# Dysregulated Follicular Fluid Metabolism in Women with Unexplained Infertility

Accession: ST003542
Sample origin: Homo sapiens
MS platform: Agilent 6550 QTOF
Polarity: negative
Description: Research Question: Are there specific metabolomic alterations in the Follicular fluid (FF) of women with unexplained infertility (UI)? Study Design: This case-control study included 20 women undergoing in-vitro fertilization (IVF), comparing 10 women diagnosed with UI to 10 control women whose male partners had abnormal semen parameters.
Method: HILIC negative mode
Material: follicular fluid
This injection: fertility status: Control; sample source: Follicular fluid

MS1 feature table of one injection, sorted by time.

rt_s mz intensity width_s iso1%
99 349.1044 4.1e3 26 -
99 213.0179 4.1e3 42 -
99 903.5690 3.5e3 43 -
102 857.6612 1.1e4 58 53
102 749.5604 4.0e3 46 -
102 373.2678 2.9e3 22 -
102 199.0025 2.5e3 37 -
102 877.5584 2.2e3 46 -
102 789.5547 2.1e3 40 -
108 793.5849 2.7e4 37 -
108 767.5470 1.7e4 54 -
108 722.5028 1.2e4 50 -
108 833.6167 1.2e4 50 -
108 723.5086 1.0e4 46 65
108 797.6409 9.7e3 50 50
108 797.4863 7.3e3 29 45
108 905.5827 6.0e3 42 46
108 831.6439 4.9e3 67 -
108 779.5551 3.8e3 65 -
108 375.2821 3.6e3 18 -
108 713.5449 3.4e3 46 -
108 743.5942 3.0e3 46 50
108 220.1422 2.6e3 37 -
108 808.5823 2.3e3 23 -
108 881.5737 2.1e3 50 -
111 737.5281 2.5e5 41 39
111 847.6331 1.2e5 46 45
111 187.0033 9.1e4 23 8
111 347.2534 7.4e4 19 23
111 325.1788 4.7e4 31 20
111 687.5354 4.3e4 41 39
111 395.1834 3.9e4 23 23
111 765.5553 3.8e4 42 -
111 735.5123 3.0e4 46 45
111 747.5539 2.7e4 58 -
111 709.4955 1.3e4 38 39
111 202.9976 1.0e4 37 -
111 383.2316 8.2e3 27 -
111 685.5186 7.0e3 46 36
111 752.5410 5.7e3 73 49
111 715.5638 5.6e3 46 46
111 807.5934 4.3e3 34 -
111 236.1008 3.5e3 41 -
111 209.1502 3.5e3 43 -
111 773.5563 3.5e3 29 -
111 385.2281 3.3e3 14 -
111 811.4589 2.2e3 34 -
111 727.5347 2.2e3 71 -
111 904.5778 2.1e3 42 -
111 137.0305 2.1e3 47 -
114 557.4507 3.1e5 26 34
114 821.6122 5.1e4 46 45
114 311.1633 4.3e4 26 17
114 495.3979 3.1e4 17 32
114 323.2533 3.0e4 17 23
114 172.9875 2.8e4 17 -
114 321.2374 2.2e4 17 19
114 249.0329 1.2e4 37 -
114 835.6288 1.2e4 46 46
114 107.0471 9.2e3 23 -
114 325.2687 6.4e3 17 -
114 359.2276 5.2e3 14 -
114 497.2867 2.8e3 17 -
114 809.5956 2.0e3 26 -
117 367.1535 7.6e5 17 20
117 559.4648 1.4e5 20 30
117 561.4786 3.1e4 26 30
117 297.2381 1.9e4 17 -
117 393.2711 1.8e4 29 26
117 297.1477 1.6e4 26 19
117 299.2535 1.5e4 17 -
117 293.2065 1.3e4 14 -
117 425.1101 1.2e4 20 20
117 229.0495 1.0e4 14 -
117 571.4878 7.8e3 37 31
117 365.2409 7.7e3 29 24
117 599.5193 5.6e3 42 38
117 771.6264 4.6e3 46 44
117 361.2320 4.6e3 34 -
117 295.2224 4.4e3 14 -
117 535.4624 3.6e3 23 -
117 411.3415 3.6e3 17 -
117 659.5032 3.5e3 42 42
117 537.4791 3.3e3 23 -
117 357.2137 3.0e3 14 -
117 507.4297 2.4e3 17 -
117 441.0899 2.3e3 27 -
121 369.1679 3.3e5 17 18
121 595.4860 1.4e5 17 33
121 573.4452 1.3e5 21 36
121 575.4600 1.0e5 21 32
121 503.4029 5.9e4 21 29
121 577.4745 4.3e4 24 34
121 529.4186 4.1e4 21 34
121 549.4443 3.8e4 21 32
121 531.4331 2.5e4 21 33
121 505.4162 1.2e4 21 30
121 533.4479 8.7e3 20 32
121 271.2228 7.6e3 17 -
121 555.4338 6.2e3 24 48
